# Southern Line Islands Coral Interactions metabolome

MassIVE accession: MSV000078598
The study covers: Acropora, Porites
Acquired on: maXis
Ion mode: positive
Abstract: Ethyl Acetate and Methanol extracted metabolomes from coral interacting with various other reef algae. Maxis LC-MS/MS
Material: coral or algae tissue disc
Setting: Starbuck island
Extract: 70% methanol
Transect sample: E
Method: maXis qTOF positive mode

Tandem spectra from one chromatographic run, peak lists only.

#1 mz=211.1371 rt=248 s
{"peakList": [[204.980, 600], [196.937, 467], [195.103, 467], [194.903, 480], [194.089, 560], [189.081, 520], [182.952, 760], [182.928, 520], [175.065, 533], [171.068, 1000], [170.149, 520], [168.905, 573], [166.074, 507], [157.052, 626], [151.002, 653], [144.014, 480], [143.055, 533], [139.044, 547], [132.947, 547], [131.927, 507], [112.988, 613], [96.995, 467]]}

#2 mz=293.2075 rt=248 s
{"peakList": [[261.114, 351], [258.900, 262], [251.122, 298], [248.114, 458], [239.105, 369], [234.949, 399], [230.104, 1000], [212.097, 958], [211.124, 333], [207.121, 357], [203.121, 292], [194.082, 643], [193.122, 286], [184.106, 286], [175.110, 310], [174.150, 393], [164.924, 268], [158.997, 322], [156.134, 310], [139.032, 298], [138.036, 262], [114.091, 500]]}

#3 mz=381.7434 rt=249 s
{"peakList": [[343.237, 55], [340.396, 53], [330.875, 66], [318.883, 56], [302.878, 58], [280.188, 68], [255.064, 61], [205.128, 97], [203.112, 55], [202.118, 58], [198.204, 61], [184.149, 127], [183.147, 1000], [181.040, 58], [175.096, 61], [157.142, 135], [156.839, 54], [156.137, 445], [141.948, 53], [133.085, 83], [124.074, 59], [109.085, 53]]}

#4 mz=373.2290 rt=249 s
{"peakList": [[355.134, 272], [354.870, 290], [348.943, 278], [333.222, 302], [331.165, 284], [305.168, 296], [263.192, 266], [242.145, 237], [222.141, 260], [220.043, 260], [207.160, 314], [205.135, 746], [189.147, 237], [188.100, 308], [178.114, 325], [177.112, 290], [164.914, 254], [153.134, 260], [133.081, 1000], [125.093, 237], [122.062, 249], [89.062, 254]]}

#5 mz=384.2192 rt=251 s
{"peakList": [[375.180, 109], [364.345, 109], [340.411, 109], [327.920, 117], [318.904, 109], [317.002, 132], [302.840, 124], [261.184, 127], [261.136, 119], [232.921, 129], [224.902, 107], [205.130, 1000], [200.176, 109], [183.151, 159], [179.120, 109], [178.118, 177], [156.136, 216], [141.109, 114], [134.085, 112], [133.086, 159], [123.062, 127], [102.067, 154]]}

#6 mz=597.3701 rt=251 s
{"peakList": [[595.338, 841], [595.205, 587], [562.690, 746], [557.114, 889], [555.227, 540], [501.251, 571], [479.924, 920], [452.771, 698], [428.730, 508], [425.144, 492], [422.977, 1000], [386.475, 730], [373.051, 682], [289.188, 810], [280.171, 587], [279.152, 619], [221.127, 587], [205.126, 524], [203.129, 635], [182.062, 682], [129.096, 556], [107.029, 714]]}

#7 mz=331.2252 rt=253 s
{"peakList": [[329.266, 678], [314.170, 593], [310.897, 695], [290.899, 644], [290.041, 492], [279.073, 695], [268.211, 712], [259.085, 865], [243.122, 509], [240.176, 593], [232.081, 543], [214.915, 831], [210.110, 712], [204.895, 695], [203.964, 611], [198.128, 628], [197.043, 729], [183.033, 644], [162.987, 712], [132.988, 746], [117.068, 1000], [100.987, 509]]}

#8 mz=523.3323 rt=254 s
{"peakList": [[521.272, 775], [520.760, 796], [517.703, 531], [508.838, 510], [499.204, 694], [486.114, 755], [437.936, 735], [434.822, 571], [432.878, 653], [428.232, 653], [390.862, 551], [372.940, 510], [367.819, 755], [351.935, 959], [350.163, 694], [340.829, 796], [324.025, 837], [319.206, 980], [281.115, 694], [183.027, 898], [158.992, 1000], [121.064, 592]]}

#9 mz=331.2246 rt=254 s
{"peakList": [[329.214, 1000], [321.123, 682], [303.104, 742], [296.028, 606], [269.132, 909], [268.871, 545], [267.873, 909], [265.082, 682], [258.212, 833], [254.934, 560], [245.883, 818], [236.076, 560], [227.867, 667], [219.084, 667], [207.926, 621], [203.922, 576], [189.052, 636], [185.109, 651], [171.022, 667], [140.146, 606], [120.082, 576], [103.118, 667]]}

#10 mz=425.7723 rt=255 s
{"peakList": [[424.201, 1000], [380.854, 537], [351.935, 650], [344.869, 650], [342.419, 587], [310.915, 537], [309.090, 562], [296.874, 625], [294.151, 663], [266.136, 550], [259.922, 500], [231.063, 575], [223.133, 500], [221.131, 562], [188.098, 612], [162.993, 500], [146.092, 575], [144.078, 587], [133.105, 575], [133.083, 700], [129.051, 550], [102.064, 700]]}

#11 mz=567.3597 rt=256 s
{"peakList": [[565.263, 804], [536.788, 785], [492.821, 821], [488.105, 696], [476.813, 679], [456.218, 696], [453.950, 911], [448.855, 732], [438.816, 750], [412.772, 928], [406.966, 875], [328.227, 857], [323.388, 911], [245.162, 732], [215.029, 750], [193.165, 715], [171.100, 679], [170.955, 804], [169.096, 768], [166.089, 1000], [159.070, 804], [122.060, 732]]}

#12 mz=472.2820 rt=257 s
{"peakList": [[469.764, 667], [447.863, 456], [435.162, 445], [416.192, 445], [404.063, 555], [400.996, 422], [396.323, 422], [391.350, 567], [354.823, 467], [347.183, 567], [311.196, 511], [249.183, 644], [245.131, 578], [236.814, 489], [192.107, 467], [188.100, 544], [171.066, 511], [166.084, 767], [147.104, 567], [144.075, 522], [134.085, 433], [133.083, 1000]]}

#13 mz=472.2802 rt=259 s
{"peakList": [[435.207, 741], [414.856, 778], [376.835, 722], [369.809, 981], [359.158, 722], [342.304, 741], [291.194, 907], [279.927, 759], [275.899, 741], [275.070, 833], [227.059, 704], [205.123, 778], [199.118, 815], [191.219, 759], [191.051, 759], [188.108, 759], [166.086, 981], [157.128, 778], [155.088, 722], [147.101, 759], [133.086, 1000], [111.069, 907]]}

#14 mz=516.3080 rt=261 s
{"peakList": [[514.264, 1000], [507.141, 500], [497.968, 611], [497.468, 489], [488.781, 544], [486.254, 566], [460.268, 489], [447.770, 533], [437.440, 489], [431.856, 578], [427.910, 555], [418.191, 511], [415.765, 555], [412.925, 633], [397.103, 511], [364.037, 600], [347.227, 511], [325.240, 578], [313.024, 622], [189.103, 555], [188.105, 667], [166.090, 544]]}

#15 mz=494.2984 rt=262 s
{"peakList": [[492.723, 342], [483.138, 325], [474.159, 383], [467.156, 458], [456.824, 333], [453.296, 408], [448.853, 317], [445.360, 450], [428.849, 308], [428.198, 325], [416.069, 433], [382.852, 325], [294.188, 300], [292.909, 325], [240.114, 417], [227.125, 300], [205.108, 333], [177.103, 383], [155.101, 483], [140.146, 358], [133.086, 1000], [124.078, 342]]}

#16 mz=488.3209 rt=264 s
{"peakList": [[470.295, 513], [446.841, 564], [435.362, 1000], [430.847, 744], [428.867, 538], [424.837, 526], [423.746, 526], [392.899, 436], [392.820, 538], [363.693, 628], [360.383, 564], [358.963, 462], [354.385, 436], [350.872, 590], [339.248, 590], [339.134, 474], [324.079, 564], [304.148, 551], [299.142, 436], [235.041, 526], [219.969, 564], [164.945, 487]]}

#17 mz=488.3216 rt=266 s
{"peakList": [[480.253, 600], [470.290, 672], [457.256, 729], [428.286, 543], [420.843, 800], [413.255, 643], [410.850, 514], [406.785, 686], [396.875, 800], [392.833, 557], [386.323, 1000], [383.005, 743], [377.169, 557], [370.906, 571], [368.886, 757], [351.383, 700], [319.883, 800], [280.915, 672], [257.129, 714], [195.101, 543], [173.014, 557], [103.076, 657]]}

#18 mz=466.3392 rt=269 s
{"peakList": [[464.303, 266], [449.255, 198], [428.850, 214], [412.280, 814], [380.877, 238], [374.822, 194], [337.250, 1000], [319.245, 306], [309.264, 238], [288.961, 250], [252.158, 210], [251.084, 234], [244.181, 185], [227.138, 367], [224.915, 198], [209.127, 306], [185.125, 306], [173.131, 242], [171.121, 194], [169.101, 185], [158.079, 355], [95.083, 230]]}

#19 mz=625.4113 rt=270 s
{"peakList": [[623.374, 610], [622.284, 949], [610.245, 797], [597.397, 576], [596.206, 576], [556.330, 712], [552.220, 746], [504.232, 712], [501.247, 610], [489.926, 627], [486.417, 695], [484.890, 847], [465.175, 813], [448.765, 830], [430.809, 830], [378.333, 797], [309.159, 949], [305.138, 559], [304.137, 830], [295.884, 1000], [179.050, 881], [115.114, 712]]}

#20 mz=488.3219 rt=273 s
{"peakList": [[486.690, 705], [485.790, 787], [472.307, 853], [452.793, 705], [448.848, 967], [428.858, 688], [404.140, 722], [369.902, 771], [368.884, 754], [360.874, 705], [357.344, 885], [355.405, 853], [351.069, 869], [348.111, 722], [332.863, 688], [318.364, 935], [311.087, 853], [305.339, 1000], [283.091, 688], [185.164, 754], [124.083, 771], [114.087, 738]]}

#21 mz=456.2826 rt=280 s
{"peakList": [[453.911, 1000], [414.269, 687], [398.350, 671], [393.724, 820], [392.978, 627], [390.374, 612], [388.876, 657], [382.903, 657], [382.875, 671], [379.855, 731], [360.839, 671], [355.877, 582], [350.823, 567], [282.140, 716], [275.117, 597], [228.092, 597], [205.115, 746], [171.058, 582], [141.142, 641], [131.064, 761], [109.079, 627], [97.983, 567]]}

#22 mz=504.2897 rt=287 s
{"peakList": [[501.377, 581], [488.681, 500], [488.241, 500], [486.238, 473], [484.226, 419], [466.723, 581], [464.841, 1000], [463.366, 405], [411.859, 541], [403.480, 432], [389.161, 527], [306.143, 432], [296.096, 527], [293.148, 541], [288.857, 514], [280.132, 676], [255.112, 473], [240.066, 595], [231.169, 541], [201.231, 419], [194.115, 473], [120.082, 514]]}

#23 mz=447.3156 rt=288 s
{"peakList": [[433.181, 636], [413.197, 545], [412.295, 606], [389.883, 955], [389.259, 1000], [377.861, 576], [344.829, 727], [342.316, 727], [331.398, 803], [331.365, 667], [309.198, 576], [264.133, 652], [255.163, 636], [251.186, 712], [243.172, 697], [235.123, 727], [200.055, 606], [176.136, 697], [173.135, 682], [147.111, 500], [109.096, 591], [95.093, 500]]}

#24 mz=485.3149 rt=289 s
{"peakList": [[436.297, 611], [430.294, 700], [428.830, 511], [427.895, 634], [412.279, 1000], [391.004, 511], [388.976, 556], [387.803, 489], [369.126, 478], [368.086, 534], [364.411, 478], [362.961, 500], [356.415, 611], [231.178, 567], [190.117, 567], [189.060, 500], [185.139, 545], [184.122, 589], [175.128, 545], [173.098, 500], [133.089, 478], [124.083, 534]]}

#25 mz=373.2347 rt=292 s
{"peakList": [[371.232, 1000], [356.862, 574], [346.316, 529], [336.869, 485], [325.091, 485], [319.879, 735], [314.848, 529], [314.354, 647], [313.197, 529], [294.892, 529], [257.199, 677], [252.873, 515], [251.006, 574], [242.115, 779], [226.161, 559], [222.907, 544], [220.933, 677], [207.046, 515], [203.107, 632], [171.116, 618], [161.006, 515], [133.100, 691]]}

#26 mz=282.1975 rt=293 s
{"peakList": [[272.926, 193], [244.938, 193], [215.096, 185], [210.122, 180], [209.015, 232], [196.108, 185], [190.997, 159], [189.166, 163], [189.040, 163], [188.078, 202], [185.942, 159], [185.104, 193], [184.111, 1000], [171.111, 236], [170.094, 197], [169.088, 361], [168.091, 163], [163.117, 159], [157.188, 172], [128.047, 197], [121.099, 202], [113.989, 210]]}

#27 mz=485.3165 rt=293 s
{"peakList": [[474.885, 597], [455.232, 686], [449.310, 567], [448.774, 880], [434.267, 612], [414.266, 627], [413.262, 1000], [378.325, 776], [368.887, 701], [338.889, 761], [338.253, 582], [319.264, 791], [315.120, 567], [312.891, 672], [309.271, 612], [294.062, 567], [277.884, 657], [253.211, 657], [237.169, 657], [213.011, 731], [209.138, 642], [177.109, 701]]}

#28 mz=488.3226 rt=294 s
{"peakList": [[486.295, 455], [470.286, 869], [453.204, 359], [446.870, 317], [438.474, 393], [438.207, 324], [431.270, 345], [430.521, 324], [429.196, 338], [428.852, 338], [413.269, 1000], [411.794, 407], [403.252, 435], [401.842, 338], [395.246, 366], [378.864, 359], [343.189, 317], [335.884, 338], [332.885, 379], [327.852, 338], [277.154, 310], [249.170, 393]]}

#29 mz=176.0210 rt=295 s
{"peakList": [[157.011, 119], [156.963, 280], [154.943, 297], [153.038, 280], [139.949, 390], [138.949, 1000], [136.974, 407], [135.087, 356], [133.977, 313], [131.083, 313], [130.948, 297], [122.089, 229], [120.950, 305], [116.930, 356], [115.137, 203], [115.048, 347], [105.069, 365], [104.992, 381], [104.052, 407], [93.899, 271]]}

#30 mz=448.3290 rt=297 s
{"peakList": [[354.880, 576], [354.854, 529], [347.402, 470], [333.056, 541], [325.389, 470], [322.326, 459], [312.191, 482], [306.109, 647], [300.870, 541], [251.063, 647], [239.185, 470], [232.121, 529], [225.172, 506], [223.157, 470], [222.863, 682], [211.145, 1000], [209.128, 541], [176.990, 506], [173.137, 482], [164.916, 694], [159.108, 494], [74.890, 518]]}

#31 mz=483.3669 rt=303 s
{"peakList": [[481.270, 397], [440.227, 292], [430.298, 305], [415.056, 298], [412.282, 629], [379.352, 331], [377.915, 318], [355.071, 344], [337.999, 285], [337.254, 1000], [277.185, 351], [239.939, 298], [235.136, 371], [227.183, 550], [227.078, 271], [213.162, 298], [201.166, 371], [186.939, 271], [175.152, 298], [158.084, 616], [140.149, 318], [135.113, 305]]}

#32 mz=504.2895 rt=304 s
{"peakList": [[475.206, 586], [459.079, 572], [446.812, 529], [442.250, 629], [412.291, 457], [401.033, 615], [395.821, 586], [391.256, 457], [379.147, 529], [368.885, 815], [338.171, 500], [336.884, 657], [325.134, 629], [312.926, 1000], [303.142, 457], [282.910, 572], [253.139, 615], [233.065, 600], [220.927, 486], [151.082, 600], [138.057, 557], [133.081, 901]]}

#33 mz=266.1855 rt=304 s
{"peakList": [[249.073, 345], [242.028, 345], [223.148, 536], [219.023, 336], [212.918, 418], [211.142, 382], [206.915, 446], [205.046, 318], [202.056, 364], [194.906, 391], [175.147, 391], [174.957, 327], [174.931, 336], [169.102, 1000], [168.096, 354], [164.059, 382], [159.088, 518], [156.879, 382], [150.980, 345], [122.060, 354], [98.989, 664], [61.972, 345]]}

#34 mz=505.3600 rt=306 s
{"peakList": [[503.362, 750], [502.407, 609], [486.257, 984], [467.824, 734], [460.261, 672], [428.793, 609], [419.757, 984], [410.785, 687], [409.097, 703], [392.864, 625], [364.217, 687], [363.029, 734], [357.096, 672], [345.021, 844], [334.306, 609], [308.159, 594], [278.236, 641], [252.155, 703], [245.131, 1000], [225.028, 844], [223.017, 766], [186.107, 609]]}

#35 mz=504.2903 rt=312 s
{"peakList": [[502.458, 1000], [486.244, 484], [458.291, 339], [454.243, 347], [442.389, 411], [442.263, 339], [437.196, 355], [429.102, 379], [386.049, 411], [383.948, 379], [366.130, 387], [348.041, 323], [346.105, 363], [344.880, 347], [298.203, 323], [283.138, 323], [281.209, 371], [251.201, 452], [251.170, 323], [250.175, 428], [213.125, 363], [123.120, 355]]}

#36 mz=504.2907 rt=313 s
{"peakList": [[476.291, 690], [465.828, 880], [416.265, 810], [409.205, 793], [391.874, 724], [390.339, 638], [377.393, 655], [375.910, 742], [373.994, 948], [349.996, 621], [327.139, 707], [321.201, 690], [317.225, 828], [300.176, 707], [253.072, 621], [250.164, 724], [232.900, 828], [205.126, 724], [205.080, 880], [158.050, 776], [136.088, 1000], [133.091, 742]]}

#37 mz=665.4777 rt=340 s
{"peakList": [[630.371, 462], [609.238, 538], [564.255, 650], [512.932, 575], [483.170, 487], [477.229, 600], [469.211, 600], [458.060, 575], [437.187, 1000], [434.764, 662], [412.238, 487], [409.402, 525], [398.970, 550], [397.176, 563], [372.925, 475], [333.124, 450], [325.219, 500], [321.187, 613], [319.189, 462], [288.920, 500], [231.027, 575], [140.144, 450]]}

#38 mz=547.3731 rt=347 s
{"peakList": [[545.370, 763], [531.362, 763], [529.372, 729], [517.700, 983], [462.245, 831], [446.825, 763], [440.858, 916], [402.031, 848], [401.106, 1000], [377.177, 712], [374.900, 729], [364.932, 881], [364.237, 881], [347.177, 763], [317.163, 695], [298.187, 729], [296.152, 712], [292.839, 881], [231.040, 712], [205.255, 831], [166.159, 881], [133.083, 729]]}

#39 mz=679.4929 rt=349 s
{"peakList": [[567.931, 1000], [530.756, 933], [474.426, 700], [460.224, 850], [439.693, 617], [437.185, 750], [432.854, 666], [393.923, 600], [379.210, 700], [370.152, 750], [362.139, 850], [361.283, 633], [317.155, 900], [284.886, 600], [279.223, 650], [243.206, 666], [238.945, 717], [223.128, 816], [206.088, 633], [163.107, 683], [126.033, 600], [117.094, 883]]}

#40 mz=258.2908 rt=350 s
{"peakList": [[236.947, 340], [234.947, 943], [219.163, 837], [218.940, 333], [216.948, 284], [213.916, 277], [209.108, 354], [206.966, 411], [202.965, 305], [200.929, 390], [198.926, 284], [186.972, 298], [186.010, 284], [159.108, 333], [154.958, 298], [152.950, 369], [147.101, 333], [133.091, 1000], [124.005, 340], [113.016, 277], [108.042, 362], [98.973, 277]]}

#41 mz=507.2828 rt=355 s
{"peakList": [[479.266, 708], [428.289, 723], [398.187, 677], [394.890, 723], [391.358, 723], [384.853, 831], [375.863, 677], [375.072, 877], [365.714, 754], [345.997, 708], [342.809, 846], [305.137, 754], [296.058, 739], [293.171, 908], [291.225, 723], [261.114, 692], [248.131, 908], [208.118, 708], [173.105, 1000], [168.949, 800], [161.100, 723], [153.048, 862]]}

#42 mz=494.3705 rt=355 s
{"peakList": [[476.336, 382], [431.260, 287], [404.187, 259], [388.837, 281], [351.069, 247], [345.845, 264], [328.266, 264], [321.911, 264], [282.160, 259], [273.182, 275], [261.040, 247], [250.173, 247], [238.154, 259], [237.144, 253], [236.145, 1000], [235.100, 309], [218.925, 287], [210.835, 247], [177.085, 270], [144.096, 247], [134.976, 275], [125.086, 259]]}

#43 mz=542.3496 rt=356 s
{"peakList": [[540.322, 101], [539.332, 120], [524.316, 108], [499.013, 128], [473.307, 101], [437.206, 133], [422.097, 113], [387.725, 118], [354.269, 130], [326.028, 108], [317.155, 101], [316.227, 98], [312.180, 162], [185.112, 123], [185.077, 430], [184.073, 1000], [177.088, 98], [166.061, 113], [125.005, 118], [104.108, 447], [49.021, 140], [48.000, 101]]}

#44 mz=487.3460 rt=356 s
{"peakList": [[485.027, 907], [472.312, 852], [446.408, 944], [429.357, 778], [414.217, 778], [376.257, 815], [368.883, 852], [338.281, 741], [337.067, 888], [324.976, 852], [324.925, 759], [289.147, 1000], [283.081, 870], [235.132, 741], [227.030, 759], [223.092, 888], [215.187, 741], [179.080, 1000], [154.097, 833], [125.127, 888], [123.116, 778], [105.069, 796]]}

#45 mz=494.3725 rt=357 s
{"peakList": [[476.341, 321], [457.000, 265], [437.183, 304], [414.886, 265], [404.997, 227], [402.186, 249], [381.394, 232], [305.165, 227], [300.883, 227], [295.066, 232], [293.209, 459], [292.767, 221], [289.158, 227], [288.917, 227], [276.165, 227], [237.147, 249], [236.149, 1000], [214.253, 293], [209.021, 243], [208.064, 238], [132.108, 249], [119.090, 276]]}

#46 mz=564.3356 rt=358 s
{"peakList": [[558.751, 212], [506.234, 207], [505.298, 271], [505.234, 1000], [495.140, 212], [475.241, 212], [464.211, 197], [439.208, 222], [437.189, 232], [435.309, 232], [434.840, 207], [367.232, 207], [351.111, 246], [320.172, 217], [317.779, 246], [301.180, 197], [290.150, 217], [192.104, 222], [158.965, 291], [155.059, 207], [146.981, 202], [129.051, 207]]}

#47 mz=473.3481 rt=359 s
{"peakList": [[436.834, 674], [409.975, 461], [345.953, 562], [343.093, 562], [340.859, 449], [334.856, 528], [311.885, 517], [293.121, 449], [292.293, 483], [291.124, 596], [289.161, 461], [287.235, 517], [243.147, 505], [235.126, 438], [209.070, 472], [209.007, 449], [201.157, 427], [198.128, 517], [145.098, 562], [131.085, 517], [112.996, 1000], [109.058, 449]]}

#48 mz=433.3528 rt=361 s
{"peakList": [[431.186, 672], [395.036, 688], [344.909, 820], [319.153, 869], [317.165, 688], [315.247, 951], [305.043, 705], [303.128, 787], [289.150, 672], [262.215, 721], [245.087, 705], [217.103, 738], [207.046, 1000], [175.123, 787], [172.998, 738], [154.940, 672], [151.073, 738], [147.111, 885], [129.123, 672], [119.085, 754], [113.060, 656], [106.059, 705]]}

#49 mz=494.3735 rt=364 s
{"peakList": [[476.247, 279], [437.197, 394], [405.272, 285], [376.700, 279], [357.667, 327], [334.305, 327], [315.172, 267], [296.181, 315], [244.962, 339], [238.163, 273], [237.149, 303], [236.146, 1000], [235.804, 291], [227.149, 297], [227.083, 309], [212.146, 285], [184.070, 358], [163.096, 267], [148.119, 279], [144.098, 430], [134.990, 273], [118.045, 345]]}

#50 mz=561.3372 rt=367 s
{"peakList": [[559.320, 746], [505.232, 1000], [505.202, 606], [481.959, 620], [448.079, 648], [438.766, 634], [375.204, 563], [361.229, 648], [359.243, 648], [314.279, 620], [305.037, 606], [294.188, 634], [290.964, 606], [282.200, 563], [281.128, 606], [249.189, 634], [239.233, 620], [237.145, 591], [169.081, 620], [141.164, 634], [129.053, 620], [104.109, 718]]}

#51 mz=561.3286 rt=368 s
{"peakList": [[559.122, 696], [514.244, 696], [506.246, 810], [505.228, 886], [492.344, 684], [443.339, 734], [395.100, 684], [370.181, 772], [315.271, 595], [315.158, 569], [291.219, 607], [257.131, 696], [253.100, 569], [236.134, 671], [229.107, 633], [226.919, 582], [224.106, 684], [221.033, 633], [146.983, 1000], [123.113, 607], [104.104, 1000], [70.968, 569]]}

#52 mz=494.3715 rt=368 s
{"peakList": [[478.356, 153], [477.390, 141], [476.329, 182], [471.183, 144], [457.276, 130], [457.242, 156], [408.919, 127], [366.991, 127], [359.303, 130], [351.080, 133], [346.893, 133], [288.920, 127], [263.125, 153], [243.296, 141], [237.154, 133], [236.146, 1000], [219.081, 135], [191.117, 133], [176.984, 141], [149.134, 135], [134.985, 144], [109.058, 147]]}

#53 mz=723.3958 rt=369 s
{"peakList": [[601.339, 660], [587.770, 1000], [578.575, 736], [542.150, 660], [532.094, 773], [521.792, 679], [516.558, 755], [504.135, 830], [461.235, 887], [458.209, 717], [427.063, 660], [424.102, 679], [422.002, 981], [384.201, 660], [380.294, 868], [365.167, 717], [364.893, 698], [359.216, 679], [348.092, 679], [341.168, 905], [290.927, 698], [119.036, 868]]}

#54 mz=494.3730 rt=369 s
{"peakList": [[492.335, 188], [476.388, 221], [476.345, 217], [459.936, 238], [416.050, 229], [373.286, 271], [358.861, 242], [322.272, 209], [261.043, 266], [257.240, 221], [249.956, 205], [241.143, 184], [237.151, 328], [236.147, 1000], [226.122, 197], [209.010, 258], [205.083, 197], [173.066, 184], [157.093, 209], [130.084, 250], [104.111, 217], [104.052, 205]]}

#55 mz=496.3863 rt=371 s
{"peakList": [[494.342, 229], [479.353, 74], [478.387, 74], [465.377, 63], [451.028, 63], [405.950, 60], [364.152, 60], [353.823, 66], [300.020, 69], [281.165, 69], [247.780, 66], [238.157, 73], [237.152, 141], [236.149, 1000], [235.890, 71], [233.831, 71], [200.127, 65], [163.099, 62], [162.116, 69], [145.131, 60], [144.092, 66], [98.971, 60]]}

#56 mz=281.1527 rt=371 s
{"peakList": [[254.162, 306], [225.131, 314], [224.941, 339], [224.128, 1000], [221.113, 314], [201.934, 395], [196.853, 355], [189.994, 331], [189.040, 419], [184.106, 331], [181.091, 371], [180.032, 355], [164.911, 314], [161.105, 331], [150.022, 460], [149.023, 629], [137.095, 331], [133.093, 355], [133.063, 347], [121.029, 339], [119.088, 331], [110.052, 298]]}

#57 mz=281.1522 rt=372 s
{"peakList": [[263.014, 324], [253.930, 388], [251.908, 331], [225.126, 338], [224.198, 345], [224.128, 647], [195.087, 1000], [178.050, 324], [171.113, 345], [169.923, 503], [149.019, 367], [138.106, 324], [133.068, 748], [130.968, 417], [128.026, 367], [121.028, 554], [119.079, 302], [116.986, 338], [111.079, 302], [110.073, 331], [107.082, 604], [105.070, 345]]}

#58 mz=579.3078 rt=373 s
{"peakList": [[464.947, 320], [405.272, 344], [405.240, 328], [379.177, 312], [373.205, 328], [372.263, 336], [366.152, 336], [355.254, 312], [354.264, 562], [353.263, 1000], [351.244, 320], [341.058, 320], [287.153, 305], [252.122, 336], [249.931, 305], [249.113, 305], [249.082, 312], [242.281, 312], [217.117, 352], [168.101, 367], [151.031, 328], [98.982, 305]]}

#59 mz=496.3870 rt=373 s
{"peakList": [[494.340, 129], [494.217, 92], [480.358, 83], [479.358, 81], [478.860, 97], [478.346, 297], [477.333, 80], [417.030, 83], [415.826, 87], [405.408, 92], [395.997, 81], [391.281, 138], [273.064, 78], [242.281, 80], [239.116, 81], [237.152, 182], [236.147, 1000], [218.142, 80], [178.175, 104], [161.127, 80], [144.101, 230], [144.020, 83]]}

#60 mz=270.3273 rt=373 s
{"peakList": [[262.950, 314], [254.286, 355], [218.883, 322], [212.941, 421], [212.076, 339], [200.102, 347], [191.139, 413], [190.944, 306], [187.007, 297], [182.995, 364], [161.099, 380], [159.195, 537], [158.924, 421], [158.189, 1000], [151.075, 372], [143.002, 372], [136.032, 314], [124.988, 355], [119.084, 446], [105.067, 314], [75.966, 331], [62.911, 322]]}

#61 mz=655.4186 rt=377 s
{"peakList": [[571.296, 122], [557.226, 109], [531.152, 117], [517.358, 109], [508.366, 122], [480.177, 109], [477.207, 128], [391.235, 141], [389.183, 120], [375.000, 136], [373.002, 117], [331.278, 170], [316.201, 117], [313.272, 1000], [313.175, 168], [268.296, 106], [239.238, 290], [238.261, 112], [167.109, 141], [163.057, 114], [101.058, 109], [95.081, 106]]}

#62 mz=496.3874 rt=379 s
{"peakList": [[479.364, 123], [478.349, 179], [434.366, 133], [343.912, 105], [336.190, 101], [313.278, 109], [313.214, 98], [293.857, 118], [277.170, 112], [239.233, 94], [238.158, 112], [236.146, 1000], [233.116, 98], [211.052, 112], [185.125, 105], [162.114, 96], [160.103, 101], [139.011, 94], [134.980, 94], [131.119, 107], [127.148, 114], [105.110, 109]]}

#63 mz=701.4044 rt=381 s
{"peakList": [[657.027, 481], [640.878, 443], [628.688, 424], [618.350, 434], [600.670, 387], [564.372, 500], [504.979, 415], [459.671, 377], [458.204, 377], [437.192, 1000], [423.221, 396], [420.156, 387], [419.173, 368], [415.258, 472], [415.161, 377], [408.195, 453], [404.047, 387], [384.146, 434], [345.203, 387], [293.206, 566], [127.076, 594], [127.037, 424]]}
